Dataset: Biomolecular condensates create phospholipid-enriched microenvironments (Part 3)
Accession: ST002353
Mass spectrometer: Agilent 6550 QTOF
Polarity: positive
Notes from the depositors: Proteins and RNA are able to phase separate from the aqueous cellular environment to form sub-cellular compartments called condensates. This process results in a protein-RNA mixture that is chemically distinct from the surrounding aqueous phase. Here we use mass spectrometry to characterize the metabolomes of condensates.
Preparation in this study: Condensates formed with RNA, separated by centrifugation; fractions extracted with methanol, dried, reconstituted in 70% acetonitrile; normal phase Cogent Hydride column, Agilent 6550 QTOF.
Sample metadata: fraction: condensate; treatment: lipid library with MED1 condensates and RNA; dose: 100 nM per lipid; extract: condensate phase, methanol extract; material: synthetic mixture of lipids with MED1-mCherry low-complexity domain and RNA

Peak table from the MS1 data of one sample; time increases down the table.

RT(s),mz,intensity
1080,387.075,5.7e3
1080,299.256,3.5e3
1080,463.029,3.5e3
1080,300.255,2.0e3
1080,385.341,1.9e3
1080,253.244,1.9e3
1080,717.080,1.2e4
1080,128.954,6.9e3
1080,374.063,5.2e3
1080,598.956,2.7e3
1080,115.086,2.4e3
1080,215.165,2.2e3
1080,559.048,2.0e3
1082,355.150,1.8e4
1082,433.005,5.9e3
1082,287.231,4.1e3
1082,391.210,3.7e3
1082,361.161,2.5e3
1082,111.054,2.3e3
1082,181.122,2.2e3
1082,427.352,1.8e3
1082,332.185,1.2e4
1082,81.031,1.2e4
1082,335.128,5.1e3
1082,300.939,2.8e3
1082,122.071,2.6e3
1082,198.984,2.4e3
1082,285.109,2.1e3
1083,226.988,1.4e4
1083,241.004,1.3e4
1083,261.111,9.1e3
1083,302.148,7.6e3
1083,783.026,4.8e3
1083,285.241,4.8e3
1083,264.196,3.9e3
1083,304.965,3.3e3
1083,576.973,3.0e3
1083,385.132,2.9e3
1083,397.341,2.5e3
1083,365.252,2.2e3
